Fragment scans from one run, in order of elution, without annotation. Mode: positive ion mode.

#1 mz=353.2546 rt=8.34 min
97.0413; 585 / 110.9743; 689 / 122.1048; 727 / 127.0788; 689 / 159.0482; 740 / 183.9411; 727 / 209.1472; 831 / 211.0591; 611 / 218.1027; 636 / 252.1967; 779 / 254.0864; 585 / 276.2238; 636 / 291.8604; 701 / 298.7698; 572 / 309.2276; 831 / 315.2000; 974 / 331.2982; 793 / 331.3235; 636 / 335.1477; 675 / 336.3069; 1000 / 340.2991; 597 / 350.2988; 585.

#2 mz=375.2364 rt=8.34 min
96.0892; 688 / 116.1084; 675 / 125.1329; 714 / 131.0020; 727 / 157.0124; 610 / 179.8094; 662 / 211.0591; 701 / 234.0255; 753 / 249.1477; 636 / 280.1426; 727 / 309.2556; 584 / 314.0496; 519 / 314.1977; 779 / 316.6816; 662 / 328.3139; 584 / 337.1721; 532 / 344.1487; 636 / 352.1406; 519 / 357.2851; 636 / 372.2950; 1000 / 373.1169; 779 / 373.2485; 727.

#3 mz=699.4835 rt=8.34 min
108.8926; 59 / 184.0763; 57 / 268.7235; 65 / 329.2446; 48 / 342.6556; 62 / 350.2802; 48 / 353.2354; 53 / 365.7163; 49 / 369.2108; 1000 / 369.2708; 53 / 369.4122; 54 / 369.7105; 71 / 370.2130; 325 / 375.2254; 92 / 381.0812; 57 / 387.2239; 185 / 407.1847; 50 / 440.3052; 58 / 695.4066; 53 / 696.4528; 56 / 697.4034; 48 / 697.4425; 83.

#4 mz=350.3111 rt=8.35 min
101.0605; 477 / 109.0961; 514 / 110.9806; 550 / 132.0858; 403 / 149.1365; 1000 / 154.0278; 532 / 163.0422; 486 / 173.1286; 376 / 186.1359; 459 / 190.0457; 449 / 204.0772; 468 / 210.0170; 413 / 221.1542; 486 / 221.1778; 459 / 231.8878; 523 / 252.0956; 468 / 292.2650; 413 / 297.1935; 385 / 313.1477; 468 / 321.1475; 376 / 331.2650; 413 / 335.2934; 385.

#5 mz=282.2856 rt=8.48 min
97.0988; 518 / 109.1002; 252 / 112.1131; 302 / 114.0962; 288 / 129.9679; 266 / 135.1150; 302 / 139.1116; 266 / 151.1483; 315 / 156.1351; 387 / 163.1454; 378 / 170.1520; 248 / 171.0147; 248 / 177.1144; 248 / 177.9122; 261 / 184.1759; 248 / 241.0684; 288 / 245.2268; 428 / 247.2378; 1000 / 248.2546; 284 / 257.9571; 324 / 263.2384; 455 / 265.2503; 500.

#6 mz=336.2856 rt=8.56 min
95.0604; 596 / 114.0914; 687 / 131.0009; 1000 / 135.0009; 636 / 169.9342; 556 / 187.1360; 475 / 217.1253; 455 / 218.9820; 687 / 232.1332; 485 / 236.0690; 505 / 236.7572; 646 / 263.0465; 505 / 265.2679; 546 / 277.3061; 384 / 281.2024; 404 / 282.2108; 354 / 285.2267; 495 / 287.3137; 354 / 314.2047; 404 / 317.2306; 414 / 317.3005; 394 / 334.2304; 596.

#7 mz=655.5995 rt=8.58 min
336.2855; 20 / 339.2867; 1000 / 340.2888; 224 / 341.2924; 51 / 345.2081; 24 / 351.2250; 164 / 352.2292; 34 / 653.4231; 28.

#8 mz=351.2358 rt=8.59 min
97.0982; 241 / 113.8960; 223 / 145.0469; 201 / 163.0193; 190 / 179.0073; 156 / 181.1243; 167 / 196.1357; 357 / 201.1011; 164 / 235.1468; 227 / 261.9571; 186 / 264.0866; 178 / 269.1443; 160 / 297.0014; 219 / 308.2639; 342 / 316.1826; 171 / 317.9503; 182 / 327.3773; 212 / 331.3055; 178 / 338.8811; 186 / 345.2161; 216 / 349.1817; 1000 / 349.2874; 208.

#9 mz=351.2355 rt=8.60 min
98.9734; 203 / 149.0976; 259 / 163.9860; 220 / 180.9824; 211 / 186.0137; 211 / 201.9625; 259 / 202.1152; 237 / 209.0781; 198 / 251.8966; 228 / 260.9180; 198 / 264.1771; 203 / 275.1931; 271 / 293.1568; 220 / 293.2385; 194 / 321.2722; 323 / 326.6649; 203 / 334.1468; 190 / 334.2777; 254 / 345.2124; 228 / 349.1840; 1000 / 349.2704; 340 / 349.3029; 332.

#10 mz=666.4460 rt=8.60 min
131.9943; 75 / 173.9961; 72 / 205.9972; 89 / 214.0378; 83 / 217.2280; 72 / 224.0442; 105 / 258.0833; 77 / 265.0930; 77 / 273.0719; 89 / 279.1079; 80 / 300.2020; 72 / 321.1225; 89 / 338.2359; 76 / 339.2884; 109 / 350.2689; 97 / 351.2251; 124 / 352.2299; 125 / 358.1655; 100 / 360.1754; 1000 / 361.1804; 321 / 362.1843; 178 / 478.4035; 75.

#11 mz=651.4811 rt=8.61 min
168.0746; 85 / 184.0717; 155 / 200.9234; 107 / 226.0866; 82 / 276.0717; 78 / 304.2624; 79 / 337.2716; 119 / 339.2836; 295 / 342.2653; 106 / 345.2088; 1000 / 345.2437; 103 / 346.2129; 321 / 349.2072; 127 / 349.2829; 87 / 358.2333; 87 / 363.2231; 412 / 364.2247; 84 / 370.1964; 76 / 384.9201; 100 / 631.4504; 97 / 649.4510; 133 / 651.4889; 90.

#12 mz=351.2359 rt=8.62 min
113.0800; 81 / 137.0264; 105 / 149.1122; 105 / 162.1365; 109 / 206.8632; 94 / 210.1178; 114 / 280.2090; 111 / 285.8351; 135 / 289.1510; 101 / 291.1606; 94 / 292.2615; 105 / 292.8740; 122 / 293.2691; 109 / 295.8949; 98 / 307.9867; 111 / 320.1676; 83 / 331.3016; 86 / 332.1676; 103 / 341.8383; 131 / 345.2085; 101 / 349.1836; 1000 / 349.2456; 114.

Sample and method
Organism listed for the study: Homo sapiens
MS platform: maXis
Preparation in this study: Samples extracted with ethyl acetate or methanol; analysed by LC-MS/MS on a maXis qTOF instrument.
This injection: clinical group: cystic fibrosis
Project: Lung cysticFibrosis tandemMS
